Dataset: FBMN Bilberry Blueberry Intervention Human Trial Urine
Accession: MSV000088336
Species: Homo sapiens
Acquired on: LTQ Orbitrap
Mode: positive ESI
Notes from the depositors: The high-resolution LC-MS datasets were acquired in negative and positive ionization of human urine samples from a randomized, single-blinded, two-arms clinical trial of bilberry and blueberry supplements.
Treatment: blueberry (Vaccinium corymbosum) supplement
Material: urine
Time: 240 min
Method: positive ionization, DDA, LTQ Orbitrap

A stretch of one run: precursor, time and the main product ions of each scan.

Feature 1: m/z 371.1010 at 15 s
127.991 <13>
128.012 <8>
128.029 <11>
128.053 <10>
128.063 <13>
128.089 <8>
128.097 <11>
128.142 <10>
143.017 <12>
168.182 <8>
170.973 <8>
173.051 <13>
191.168 <11>
191.188 <10>
191.224 <12>
191.245 <9>
262.785 <15>
316.155 <9>
343.229 <14>
353.169 <15>
353.202 <13>
355.069 <100>

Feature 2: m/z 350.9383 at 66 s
127.983 <6>
127.990 <7>
128.015 <7>
128.028 <5>
128.047 <5>
128.078 <8>
128.122 <6>
143.027 <8>
158.912 <35>
191.176 <6>
191.193 <7>
191.221 <6>
212.843 <6>
214.840 <17>
215.017 <5>
230.990 <19>
252.972 <100>
262.782 <7>
316.186 <5>
332.758 <6>
343.231 <5>
348.905 <5>

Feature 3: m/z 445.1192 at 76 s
127.953 <10>
127.968 <7>
127.985 <9>
127.995 <11>
128.025 <13>
128.047 <7>
128.058 <7>
128.116 <8>
128.123 <7>
143.024 <13>
191.113 <9>
191.142 <11>
191.175 <11>
191.191 <11>
191.218 <12>
191.245 <8>
262.788 <8>
341.014 <15>
343.234 <12>
348.912 <9>
359.027 <9>
429.088 <100>

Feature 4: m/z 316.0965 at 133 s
127.985 <4>
128.001 <5>
128.010 <4>
128.028 <5>
128.035 <5>
128.068 <3>
128.081 <6>
191.184 <4>
191.209 <5>
191.218 <4>
191.236 <6>
191.781 <3>
203.048 <100>
213.069 <19>
262.790 <4>

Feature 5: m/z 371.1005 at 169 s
127.962 <13>
128.003 <11>
128.036 <12>
128.075 <9>
128.103 <6>
128.114 <6>
128.127 <7>
128.157 <8>
143.024 <14>
168.186 <9>
191.131 <8>
191.149 <13>
191.184 <12>
191.219 <14>
191.248 <8>
262.791 <13>
283.877 <7>
316.080 <9>
316.259 <10>
341.380 <9>
343.235 <13>
355.069 <100>

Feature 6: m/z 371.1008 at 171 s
127.976 <9>
127.986 <9>
127.994 <10>
128.021 <7>
128.035 <8>
128.071 <14>
128.097 <12>
128.141 <9>
143.037 <10>
191.177 <14>
191.212 <9>
191.769 <12>
262.792 <10>
307.686 <10>
316.169 <9>
316.237 <7>
341.267 <7>
341.364 <10>
343.234 <13>
348.885 <7>
353.219 <7>
355.068 <100>

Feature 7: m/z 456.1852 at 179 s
127.970 <7>
128.024 <10>
128.031 <6>
128.047 <7>
128.063 <6>
128.079 <8>
128.122 <6>
143.025 <6>
168.181 <7>
191.133 <6>
191.154 <10>
191.173 <6>
191.233 <9>
221.080 <100>
262.782 <9>
280.150 <6>
307.666 <7>
315.931 <6>
316.106 <8>
341.380 <6>
343.226 <12>
397.112 <55>

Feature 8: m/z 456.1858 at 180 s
127.987 <7>
127.999 <8>
128.021 <6>
128.044 <6>
128.055 <5>
128.069 <5>
128.085 <5>
128.103 <6>
128.145 <6>
143.031 <9>
191.187 <9>
191.228 <7>
221.081 <100>
262.790 <9>
280.779 <4>
307.672 <6>
316.150 <7>
316.356 <4>
341.366 <5>
341.420 <5>
343.233 <8>
397.112 <40>

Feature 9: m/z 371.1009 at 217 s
127.932 <8>
127.946 <9>
127.954 <8>
127.973 <11>
127.995 <9>
128.012 <10>
128.025 <12>
128.069 <11>
128.083 <9>
143.035 <14>
156.981 <7>
191.120 <13>
191.156 <14>
191.202 <15>
191.228 <11>
191.768 <14>
262.784 <13>
307.685 <11>
316.078 <9>
343.228 <15>
353.206 <9>
355.069 <100>

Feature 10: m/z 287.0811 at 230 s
68.889 <7>
68.902 <5>
68.905 <5>
68.915 <4>
68.919 <5>
68.923 <4>
68.931 <4>
70.921 <3>
127.971 <6>
127.995 <3>
128.011 <6>
128.045 <4>
128.079 <4>
128.123 <4>
143.028 <5>
177.067 <100>
191.143 <5>
191.159 <5>
191.197 <6>
191.220 <5>
191.235 <3>
262.785 <6>

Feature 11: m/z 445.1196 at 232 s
127.987 <10>
127.998 <8>
128.009 <9>
128.030 <10>
128.051 <11>
128.071 <9>
128.085 <8>
128.101 <9>
128.143 <9>
143.024 <13>
191.165 <9>
191.188 <15>
191.224 <8>
262.787 <15>
293.163 <12>
316.022 <7>
316.152 <9>
341.014 <7>
341.347 <7>
341.412 <11>
343.231 <12>
429.088 <100>

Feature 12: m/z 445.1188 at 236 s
127.954 <8>
127.976 <7>
127.995 <8>
128.024 <9>
128.042 <13>
128.069 <8>
128.112 <8>
143.011 <11>
173.042 <12>
191.115 <7>
191.135 <12>
191.214 <17>
191.237 <10>
191.247 <11>
262.784 <8>
316.069 <9>
316.211 <7>
341.020 <10>
343.228 <14>
348.904 <7>
353.146 <20>
429.088 <100>

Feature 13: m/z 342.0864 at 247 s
128.017 <7>
128.028 <10>
128.043 <6>
128.060 <10>
128.088 <5>
128.106 <5>
128.113 <5>
128.128 <4>
128.146 <5>
128.157 <5>
128.166 <5>
134.027 <36>
143.026 <10>
168.181 <4>
176.037 <100>
191.209 <6>
191.229 <6>
262.784 <7>
279.339 <5>
297.153 <16>
316.188 <6>
316.302 <6>

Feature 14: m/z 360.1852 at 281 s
128.037 <3>
128.083 <5>
143.032 <3>
191.164 <3>
191.239 <5>
239.091 <10>
262.796 <3>
265.106 <100>
283.117 <11>
307.678 <3>
316.218 <4>

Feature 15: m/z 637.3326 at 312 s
314.211 <4>
379.274 <6>
397.284 <31>
425.278 <3>
443.289 <100>
461.300 <7>
467.184 <5>
508.251 <4>
572.121 <5>
573.316 <9>
591.326 <49>
619.321 <4>

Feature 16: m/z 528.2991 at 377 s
143.025 <18>
156.971 <8>
191.131 <11>
191.152 <20>
191.188 <10>
191.206 <7>
191.231 <23>
262.782 <12>
262.808 <10>
315.928 <8>
315.976 <7>
316.094 <10>
316.216 <8>
316.288 <8>
341.412 <11>
343.133 <8>
343.225 <16>
353.182 <9>
428.246 <7>
467.167 <32>
474.869 <12>
510.287 <100>

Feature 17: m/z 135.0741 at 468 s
68.893 <4>
93.069 <4>
107.079 <100>
127.928 <3>
127.970 <3>
128.005 <3>

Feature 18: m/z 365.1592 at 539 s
127.890 <6>
127.906 <6>
127.915 <7>
127.931 <12>
127.971 <11>
127.980 <7>
127.995 <7>
128.026 <7>
143.032 <10>
161.132 <100>
191.035 <7>
191.064 <11>
191.094 <8>
191.146 <11>
191.168 <8>
191.207 <8>
191.232 <7>
262.785 <12>
307.676 <8>
315.972 <8>
343.230 <10>
348.903 <7>

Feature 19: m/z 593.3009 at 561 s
156.980 <6>
191.058 <5>
191.074 <8>
191.099 <5>
191.117 <8>
191.149 <10>
191.205 <8>
191.239 <6>
191.770 <10>
262.778 <10>
282.137 <4>
307.683 <7>
315.961 <7>
316.081 <5>
343.223 <10>
392.199 <100>
436.189 <25>
467.161 <15>
474.900 <9>
490.917 <4>
548.241 <53>
572.135 <20>

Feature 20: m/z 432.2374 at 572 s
127.925 <7>
127.950 <7>
127.965 <7>
127.985 <4>
128.004 <6>
128.045 <6>
143.027 <8>
168.182 <4>
191.079 <6>
191.105 <4>
191.121 <8>
191.140 <7>
191.152 <9>
191.238 <4>
262.787 <7>
267.124 <5>
281.101 <9>
307.665 <5>
341.675 <4>
343.231 <8>
369.170 <6>
387.179 <100>

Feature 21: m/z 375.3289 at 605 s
127.897 <4>
127.904 <3>
143.022 <4>
191.049 <4>
191.121 <4>
191.210 <3>
211.205 <24>
262.787 <4>
313.237 <100>
343.235 <4>

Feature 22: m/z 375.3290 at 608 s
127.900 <3>
127.956 <3>
128.000 <4>
143.018 <3>
173.051 <4>
191.033 <5>
191.116 <4>
191.224 <4>
211.205 <20>
262.778 <4>
313.237 <100>
343.221 <4>
353.164 <6>

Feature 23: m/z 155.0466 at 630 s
68.878 <4>
68.885 <3>
68.902 <3>
113.963 <100>
127.863 <5>
127.873 <5>
127.890 <5>
127.900 <4>
127.913 <5>
127.927 <5>
127.946 <5>
127.974 <6>
127.985 <4>
128.017 <4>
143.029 <7>

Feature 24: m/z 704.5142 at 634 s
191.014 <11>
191.029 <12>
191.045 <9>
191.106 <12>
191.123 <10>
191.170 <11>
191.226 <9>
307.670 <9>
309.189 <6>
315.897 <11>
334.676 <6>
341.726 <6>
343.228 <10>
348.921 <9>
371.888 <6>
467.174 <23>
474.919 <12>
572.119 <28>
619.192 <6>
672.732 <25>
683.883 <11>
687.486 <100>

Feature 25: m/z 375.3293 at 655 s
127.925 <10>
127.943 <14>
127.968 <10>
127.987 <14>
128.028 <10>
128.041 <12>
128.083 <11>
143.031 <11>
191.077 <11>
191.110 <13>
191.120 <11>
191.157 <10>
191.171 <8>
191.186 <12>
191.227 <12>
211.206 <24>
262.786 <13>
307.677 <9>
313.237 <100>
315.999 <9>
343.229 <12>
348.927 <10>

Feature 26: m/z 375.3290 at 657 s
127.932 <18>
127.981 <10>
127.997 <8>
128.030 <11>
128.075 <10>
143.022 <14>
173.057 <16>
191.030 <9>
191.050 <9>
191.061 <10>
191.093 <12>
191.104 <9>
191.152 <12>
191.171 <14>
191.208 <10>
211.207 <16>
262.790 <14>
313.237 <100>
315.970 <9>
343.235 <14>
348.915 <9>
353.176 <26>

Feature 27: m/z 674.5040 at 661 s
191.077 <6>
191.092 <4>
191.134 <4>
191.158 <6>
191.181 <4>
191.200 <4>
243.231 <4>
262.782 <5>
287.259 <7>
315.987 <4>
316.168 <4>
343.222 <5>
353.216 <3>
467.166 <11>
474.916 <6>
501.683 <3>
503.303 <8>
569.420 <4>
572.092 <12>
613.447 <4>
657.477 <100>
672.716 <13>

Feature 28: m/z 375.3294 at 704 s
94.959 <9>
127.921 <9>
127.952 <11>
127.960 <11>
127.982 <14>
127.992 <12>
128.075 <10>
143.028 <17>
191.009 <9>
191.079 <14>
191.113 <15>
191.135 <12>
191.152 <11>
191.189 <15>
211.205 <21>
262.800 <13>
307.668 <10>
313.237 <100>
315.850 <11>
315.905 <9>
341.652 <16>
343.247 <17>

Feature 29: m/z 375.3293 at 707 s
127.861 <9>
127.895 <8>
127.901 <10>
127.921 <13>
127.962 <12>
127.971 <9>
128.015 <9>
143.021 <12>
191.043 <13>
191.059 <13>
191.077 <17>
191.131 <14>
191.158 <13>
191.192 <15>
211.206 <27>
262.806 <13>
313.237 <100>
315.796 <8>
315.954 <12>
343.246 <12>
348.917 <8>
353.175 <10>
